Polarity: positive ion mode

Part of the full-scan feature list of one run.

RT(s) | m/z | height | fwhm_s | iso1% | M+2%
24 | 499.227 | 1.5e4 | 1 | - | -
24 | 539.242 | 1.3e4 | 1 | 25 | -
24 | 555.209 | 9.3e3 | 2 | - | -
24 | 176.125 | 8.9e3 | 1 | - | -
24 | 255.144 | 8.6e3 | 3 | - | -
24 | 362.011 | 7.6e3 | 2 | - | -
24 | 430.229 | 7.6e3 | 2 | - | -
24 | 314.083 | 7.1e3 | 2 | - | -
24 | 111.052 | 7.0e3 | 2 | - | -
24 | 277.100 | 7.0e3 | 2 | - | -
24 | 343.201 | 6.9e3 | 2 | - | -
24 | 598.036 | 6.4e3 | 2 | - | -
24 | 222.626 | 6.3e3 | 2 | - | -
24 | 279.092 | 6.3e3 | 2 | - | -
24 | 333.176 | 6.3e3 | 2 | - | -
24 | 506.097 | 6.2e3 | 1 | - | -
24 | 867.236 | 5.9e3 | 1 | - | -
24 | 515.144 | 5.9e3 | 2 | - | -
24 | 603.300 | 5.6e3 | 1 | - | -
24 | 308.086 | 5.6e3 | 2 | - | -
24 | 302.150 | 5.4e3 | 2 | - | -
24 | 159.061 | 5.3e3 | 1 | - | -
24 | 246.177 | 2.6e4 | 2 | - | -
24 | 174.146 | 1.2e4 | 2 | - | -
24 | 145.047 | 2.6e4 | 2 | - | -
25 | 316.993 | 1.5e4 | 7 | - | -
25 | 204.995 | 5.7e3 | 7 | - | -
25 | 131.927 | 5.3e3 | 9 | - | -
26 | 136.929 | 2.5e4 | 9 | - | -
26 | 193.928 | 7.3e3 | 9 | 9 | -
26 | 265.020 | 2.7e4 | 7 | - | -
26 | 280.092 | 8.4e3 | 4 | - | -
26 | 249.042 | 5.2e3 | 7 | - | -
26 | 163.113 | 5.1e3 | 6 | - | -
26 | 130.524 | 9.4e3 | 8 | - | -
26 | 161.977 | 8.1e3 | 8 | - | -
26 | 279.089 | 6.2e3 | 3 | - | -
26 | 229.152 | 5.1e3 | 3 | - | -
27 | 139.528 | 7.5e3 | 9 | - | -
27 | 236.070 | 2.1e4 | 14 | - | -
27 | 218.148 | 8.4e3 | 8 | - | -
27 | 598.028 | 7.8e3 | 5 | 17 | -
28 | 195.965 | 1.8e4 | 9 | - | -
28 | 169.034 | 7.5e3 | 4 | - | -
28 | 560.078 | 1.4e4 | 4 | 21 | -
28 | 299.515 | 5.1e3 | 6 | 34 | -
28 | 582.058 | 5.1e3 | 3 | - | -
28 | 218.980 | 9.3e3 | 5 | - | -
31 | 123.037 | 5.3e3 | 6 | - | -
31 | 160.983 | 5.1e3 | 3 | - | -
31 | 88.951 | 3.3e4 | 3 | - | -
31 | 273.955 | 1.6e4 | 2 | - | -
31 | 77.036 | 1.5e4 | 2 | - | -
32 | 125.069 | 3.5e4 | 2 | - | -
32 | 160.132 | 2.5e4 | 2 | - | -
32 | 128.949 | 1.7e4 | 8 | - | -
32 | 136.060 | 1.3e4 | 3 | - | -
32 | 111.053 | 7.8e3 | 2 | - | -
32 | 159.967 | 6.8e3 | 5 | - | -
32 | 319.139 | 1.3e4 | 2 | - | -
32 | 280.092 | 1.1e4 | 4 | - | -
32 | 189.073 | 9.2e3 | 1 | - | -
32 | 202.037 | 7.3e3 | 2 | - | -
32 | 274.185 | 1.9e4 | 2 | - | -
32 | 259.638 | 1.1e4 | 2 | - | -
32 | 434.118 | 8.8e3 | 2 | 33 | -
32 | 258.110 | 7.1e3 | 4 | - | -
32 | 328.171 | 6.8e3 | 1 | - | -
33 | 348.069 | 3.5e4 | 2 | - | -
33 | 112.050 | 3.2e4 | 2 | - | -
33 | 517.261 | 2.4e4 | 2 | - | -
33 | 515.144 | 2.0e4 | 2 | 36 | -
33 | 484.112 | 1.6e4 | 2 | - | -
33 | 113.034 | 1.1e4 | 1 | - | -
33 | 186.111 | 9.5e3 | 2 | - | -
33 | 430.229 | 7.8e3 | 2 | 23 | -
33 | 260.195 | 5.5e3 | 2 | - | -
33 | 324.058 | 1.2e4 | 2 | - | -
33 | 596.169 | 9.5e3 | 2 | 48 | -
33 | 364.066 | 8.4e3 | 2 | - | -
33 | 174.149 | 8.2e3 | 2 | - | -
33 | 346.036 | 5.9e3 | 3 | - | -
33 | 237.027 | 3.0e4 | 2 | - | -
33 | 188.023 | 2.8e4 | 3 | - | -
33 | 159.014 | 2.8e4 | 2 | - | -
33 | 170.012 | 2.6e4 | 3 | 5 | -
33 | 201.007 | 2.5e4 | 2 | - | -
33 | 226.961 | 2.2e4 | 3 | - | -
33 | 110.974 | 2.2e4 | 3 | - | -
33 | 136.024 | 1.5e4 | 2 | - | -
33 | 309.049 | 1.5e4 | 2 | - | -
33 | 241.000 | 1.3e4 | 2 | - | -
33 | 154.033 | 7.6e3 | 3 | - | -
33 | 316.988 | 7.2e3 | 5 | - | -
33 | 173.011 | 6.5e3 | 2 | - | -
33 | 167.509 | 5.8e3 | 3 | - | -
33 | 183.007 | 5.4e3 | 2 | - | -
34 | 113.964 | 2.8e4 | 212 | 7 | -
34 | 152.002 | 2.5e4 | 3 | 8 | -
34 | 297.013 | 1.8e4 | 2 | - | -
